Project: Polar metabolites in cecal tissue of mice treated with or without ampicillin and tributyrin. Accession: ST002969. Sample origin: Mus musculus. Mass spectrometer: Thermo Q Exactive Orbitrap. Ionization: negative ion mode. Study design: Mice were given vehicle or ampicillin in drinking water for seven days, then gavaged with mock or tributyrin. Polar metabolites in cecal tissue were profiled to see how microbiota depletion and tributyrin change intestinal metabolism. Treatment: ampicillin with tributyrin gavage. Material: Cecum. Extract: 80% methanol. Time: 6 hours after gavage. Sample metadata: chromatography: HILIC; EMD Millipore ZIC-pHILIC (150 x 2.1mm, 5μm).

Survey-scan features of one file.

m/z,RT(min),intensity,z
106.041,0.99,1.2e7,1
107.036,0.99,1.7e6,1
110.036,0.99,7.3e5,1
132.057,0.99,7.1e5,-
145.052,0.99,6.9e5,1
751.529,1.88,8.4e6,1
749.514,1.88,4.9e6,1
747.496,1.88,2.9e6,1
775.527,1.88,1.7e6,1
735.533,1.88,1.6e6,1
709.518,1.88,1.4e6,1
711.534,1.88,1.3e6,1
733.519,1.88,1.2e6,1
489.278,1.88,1.1e6,1
731.503,1.88,6.5e5,1
106.041,1.91,9.4e6,1
421.227,1.91,1.5e6,1
865.503,1.91,4.0e7,1
699.497,1.91,3.0e7,1
701.513,1.91,2.3e7,1
727.529,1.91,1.5e7,1
819.518,1.91,1.4e7,1
817.503,1.91,1.3e7,1
723.497,1.91,1.2e7,1
725.513,1.91,9.4e6,1
473.282,1.91,5.5e6,1
673.482,1.91,5.1e6,1
841.503,1.91,3.6e6,1
697.482,1.91,2.9e6,1
843.517,1.91,2.6e6,1
721.482,1.91,2.5e6,1
685.518,1.91,2.5e6,1
707.502,1.91,1.7e6,1
795.516,1.91,1.5e6,1
791.488,1.91,1.5e6,1
839.487,1.91,1.4e6,1
683.502,1.91,1.2e6,1
671.467,1.91,1.1e6,1
493.336,1.91,9.8e5,1
777.544,1.91,9.6e5,1
653.302,1.91,8.6e5,1
687.497,1.91,7.9e5,1
685.482,1.91,6.5e5,1
713.513,1.91,6.4e5,1
737.548,1.91,6.4e5,1
705.487,1.91,6.3e5,1
465.304,1.94,1.7e8,1
477.304,1.94,4.1e6,1
793.503,1.94,3.2e6,1
479.320,1.94,2.7e6,1
464.292,1.94,2.7e6,-
815.487,1.94,1.1e6,1
491.320,1.94,1.0e6,1
298.943,1.97,1.3e6,1
769.503,1.97,2.6e6,-
509.331,1.97,1.9e6,1
507.315,1.97,1.9e6,1
495.315,2.00,9.4e5,1
479.284,2.00,9.0e5,-
665.356,2.06,1.1e6,1
441.253,2.06,6.5e5,-
265.148,2.09,4.2e7,1
279.163,2.09,2.4e6,1
293.179,2.09,2.4e6,1
309.174,2.09,1.0e6,1
681.297,2.09,1.5e7,1
697.293,2.09,5.2e6,1
655.422,2.09,3.0e6,1
481.299,2.09,1.8e6,1
640.401,2.09,1.1e6,1
663.521,2.09,7.5e5,1
661.505,2.09,7.0e5,1
311.169,2.12,3.1e7,1
325.184,2.12,2.8e7,1
297.153,2.12,1.9e7,1
339.200,2.12,8.4e6,1
307.158,2.12,3.4e6,1
293.143,2.12,3.1e6,1
283.137,2.12,1.0e6,1
279.127,2.12,1.0e6,1
321.174,2.12,9.1e5,-
686.422,2.12,1.4e6,1
700.437,2.12,1.4e6,1
847.592,2.12,9.2e5,1
840.556,2.12,9.1e5,-
672.406,2.12,7.8e5,1
490.357,2.12,6.2e5,1
597.272,2.12,6.1e5,1
327.233,2.15,6.3e6,1
420.250,2.15,2.3e6,1
329.249,2.15,1.4e6,1
269.122,2.15,1.3e6,1
275.169,2.15,1.1e6,1
331.264,2.15,9.7e5,1
281.143,2.15,8.8e5,1
309.280,2.15,8.5e5,1
362.237,2.15,6.4e5,-
463.285,2.15,1.0e7,-
745.503,2.15,8.1e6,-
687.579,2.15,3.3e6,1
